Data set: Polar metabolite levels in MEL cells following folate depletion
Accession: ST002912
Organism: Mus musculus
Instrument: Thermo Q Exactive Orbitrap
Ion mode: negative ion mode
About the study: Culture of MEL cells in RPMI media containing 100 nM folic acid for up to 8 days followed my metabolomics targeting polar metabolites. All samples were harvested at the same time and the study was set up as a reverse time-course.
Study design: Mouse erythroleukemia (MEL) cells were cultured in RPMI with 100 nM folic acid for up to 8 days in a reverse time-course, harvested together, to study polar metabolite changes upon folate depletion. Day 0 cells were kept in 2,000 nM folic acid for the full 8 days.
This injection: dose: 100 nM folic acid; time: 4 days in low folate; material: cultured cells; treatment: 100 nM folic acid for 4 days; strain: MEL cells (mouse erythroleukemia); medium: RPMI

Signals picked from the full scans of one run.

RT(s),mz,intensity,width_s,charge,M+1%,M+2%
380,367.016,1.4e5,27,-,-,-
380,250.057,1.4e5,33,-,-,-
380,156.031,1.1e5,72,-,-,-
380,114.937,9.9e4,27,-,-,-
380,389.054,9.7e4,22,-,-,-
380,126.020,8.9e4,95,-,-,-
380,207.014,7.5e4,22,-,-,-
380,149.034,7.5e4,30,-,-,-
380,152.036,7.1e4,42,-,-,-
380,408.061,7.1e4,39,-,-,-
380,325.019,6.7e4,29,-,-,-
380,384.031,6.7e4,25,-,-,-
380,130.999,6.3e4,42,-,-,-
380,261.006,6.2e4,19,-,-,-
380,174.017,5.5e4,13,-,-,-
380,131.035,4.0e4,13,-,-,-
380,298.157,3.6e4,35,-,-,-
380,272.966,3.5e4,12,-,-,-
382,214.120,3.3e5,23,-,-,-
382,382.064,1.9e5,32,-,-,-
382,152.981,1.5e5,43,-,-,-
382,387.020,1.4e5,26,-,-,-
382,88.997,1.2e5,20,-,-,-
382,103.004,1.1e5,27,-,-,-
382,216.015,1.1e5,33,-,-,-
382,353.037,8.8e4,19,-,-,-
382,287.022,7.7e4,19,-,-,-
382,517.212,7.4e4,33,-,-,-
382,386.036,7.4e4,13,-,-,-
382,270.946,6.5e4,17,-,-,-
382,270.976,5.8e4,75,-,-,-
382,457.176,5.7e4,39,-,-,-
382,385.004,5.6e4,33,-,-,-
382,384.983,5.2e4,19,-,-,-
382,418.045,5.1e4,17,-,-,-
382,146.025,4.9e4,45,-,-,-
383,401.059,5.0e5,29,1,18,-
383,148.034,3.1e5,38,-,-,-
383,355.053,2.3e5,35,-,-,-
383,118.015,1.6e5,29,-,-,-
383,146.018,1.2e5,27,-,-,-
383,191.030,1.1e5,19,-,-,-
383,405.030,6.6e4,25,-,-,-
383,275.041,6.6e4,17,-,-,-
383,363.022,5.9e4,29,-,-,-
383,398.059,5.4e4,30,-,-,-
383,327.058,5.2e4,29,-,-,-
385,321.047,3.7e5,27,1,16,-
385,281.016,3.0e5,29,-,-,-
385,385.026,2.6e5,26,-,-,-
385,390.050,2.5e5,27,-,-,-
385,88.988,2.5e5,38,-,-,-
385,373.023,2.0e5,32,-,-,-
385,349.032,1.7e5,30,-,-,-
385,379.017,1.3e5,23,-,-,-
385,127.004,1.3e5,23,-,-,-
385,133.015,1.2e5,40,-,-,-
385,481.066,1.2e5,14,-,-,-
385,280.068,1.1e5,26,-,-,-
385,408.048,1.0e5,20,-,-,-
385,156.999,9.3e4,24,-,-,-
385,393.039,8.8e4,22,-,-,-
385,463.055,7.9e4,26,-,-,-
385,287.006,7.8e4,24,-,-,-
385,166.997,7.6e4,30,-,-,-
385,211.023,7.0e4,56,-,-,-
385,271.027,6.7e4,27,-,-,-
385,270.987,6.1e4,32,-,-,-
385,343.029,5.7e4,27,-,-,-
385,213.117,5.6e4,10,-,-,-
385,459.328,5.5e4,28,-,-,-
385,565.009,5.4e4,7,-,-,-
385,297.244,4.7e4,12,-,-,-
385,164.029,4.0e4,22,-,-,-
385,190.932,3.8e4,33,-,-,-
386,165.041,5.1e5,39,-,-,-
386,281.052,3.3e5,24,-,-,-
386,226.013,1.9e5,73,-,-,-
386,153.055,1.0e5,29,-,-,-
386,287.058,9.4e4,36,-,-,-
386,308.052,7.5e4,19,-,-,-
386,125.900,7.4e4,17,-,-,-
386,121.032,7.1e4,61,-,-,-
386,235.028,5.8e4,7,-,-,-
386,219.015,5.7e4,9,-,-,-
386,216.020,4.6e4,19,-,-,-
386,91.745,3.9e4,40,-,-,-
386,89.033,3.6e4,19,-,-,-
388,263.041,4.1e5,37,-,-,-
388,288.054,2.6e5,30,-,-,-
388,116.983,1.9e5,14,-,-,-
388,129.014,1.4e5,26,-,-,-
388,175.014,1.2e5,35,-,-,-
388,192.999,1.1e5,58,-,-,-
388,156.054,1.0e5,25,-,-,-
388,399.043,9.6e4,20,-,-,-
388,124.988,7.7e4,32,-,-,-
388,487.022,5.9e4,23,-,-,-
388,469.011,5.5e4,33,-,-,-
388,102.028,3.7e4,25,-,-,-
388,217.053,3.6e4,13,-,-,-
388,85.005,3.6e4,12,-,-,-
389,115.021,3.2e5,58,-,-,-
389,261.043,1.2e5,32,-,-,-
389,89.003,1.0e5,26,-,-,-
389,86.033,1.0e5,29,-,-,-
389,133.032,8.7e4,68,-,-,-
389,306.065,8.6e4,16,-,-,-
389,114.025,7.7e4,53,-,-,-
389,354.961,6.3e4,29,-,-,-
389,112.004,6.0e4,107,-,-,-
389,129.068,4.9e4,50,-,-,-
389,194.906,4.5e4,37,-,-,-
389,281.028,3.4e4,9,-,-,-
390,89.047,9.5e4,26,-,-,-
390,272.039,9.2e4,72,-,-,-
390,251.017,5.7e4,55,-,-,-
390,251.042,5.4e4,36,-,-,-
390,209.990,5.2e4,13,-,-,-
390,272.945,4.3e4,26,-,-,-
390,325.042,4.2e4,30,-,-,-
390,123.057,3.9e4,10,-,-,-
390,86.025,3.4e4,17,-,-,-
392,255.013,2.4e5,70,-,-,-
392,166.044,3.8e4,19,-,-,-
392,356.057,3.1e4,17,-,-,-
393,181.012,1.8e5,39,-,-,-
393,100.041,9.1e4,13,-,-,-
393,394.101,6.2e4,16,-,-,-
393,89.032,4.8e4,58,-,-,-
393,89.035,4.8e4,19,-,-,-
393,134.865,3.7e4,26,-,-,-
393,89.016,3.4e4,20,-,-,-
395,134.047,6.4e4,12,-,-,-
395,122.025,5.2e4,40,-,-,-
395,174.017,3.7e4,14,-,-,-
395,185.119,3.4e4,13,-,-,-
395,238.109,2.9e4,9,-,-,-
396,125.901,1.1e5,10,-,-,-
396,280.105,8.2e4,22,-,-,-
396,210.034,6.4e4,36,-,-,-
396,275.041,6.2e4,7,-,-,-
396,451.012,5.5e4,40,-,-,-
396,113.036,5.3e4,16,-,-,-
396,179.057,4.8e4,23,-,-,-
396,277.182,4.4e4,20,-,-,-
396,233.155,4.3e4,27,-,-,-
396,419.069,3.8e4,9,-,-,-
398,412.111,4.5e4,17,-,-,-
398,396.350,3.9e4,17,-,-,-
398,260.047,3.6e4,13,-,-,-
399,282.120,5.8e4,13,-,-,-
399,352.214,5.2e4,13,-,-,-
399,340.205,4.4e4,30,-,-,-
399,320.117,4.2e4,14,-,-,-
401,220.083,1.1e5,25,-,-,-
401,211.009,6.8e4,38,-,-,-
401,154.948,3.6e4,15,-,-,-
402,89.029,9.1e4,29,-,-,-
402,129.015,8.9e4,13,-,-,-
402,191.010,6.8e4,7,-,-,-
402,171.028,4.7e4,19,-,-,-
402,396.116,4.3e4,12,-,-,-
402,221.082,3.3e4,36,-,-,-
402,156.944,3.0e4,29,-,-,-
402,173.082,2.7e4,29,-,-,-
403,87.009,4.8e5,18,-,-,-
403,103.040,4.7e4,35,-,-,-
403,164.979,4.5e4,12,-,-,-
403,273.024,4.3e4,20,-,-,-
403,414.127,4.1e4,12,-,-,-
403,127.015,3.8e4,13,-,-,-
403,267.234,3.4e4,35,-,-,-
403,205.160,3.2e4,34,-,-,-
405,422.112,5.4e4,16,-,-,-
405,429.153,4.1e4,40,-,-,-
405,372.027,3.1e4,16,-,-,-
405,211.098,3.0e4,35,-,-,-
406,150.042,1.8e5,7,-,-,-
406,178.044,9.9e4,71,-,-,-
406,285.095,6.7e4,15,-,-,-
406,158.083,4.8e4,23,-,-,-
406,351.114,3.5e4,15,-,-,-
406,171.031,3.5e4,20,-,-,-
406,80.012,3.2e4,17,-,-,-
406,199.098,3.0e4,16,-,-,-
406,127.040,2.5e4,21,-,-,-
408,182.989,5.6e4,58,-,-,-
408,233.019,5.0e4,20,-,-,-
408,117.056,4.3e4,59,-,-,-
408,391.021,3.1e4,10,-,-,-
408,228.206,3.0e4,28,-,-,-
408,140.036,2.9e4,29,-,-,-
408,337.043,2.8e4,9,-,-,-
408,281.028,2.6e4,16,-,-,-
409,254.034,4.6e4,24,-,-,-
409,185.155,3.4e4,29,-,-,-
409,138.988,3.2e4,26,-,-,-
411,125.900,8.7e4,19,-,-,-
411,129.025,7.1e4,27,-,-,-
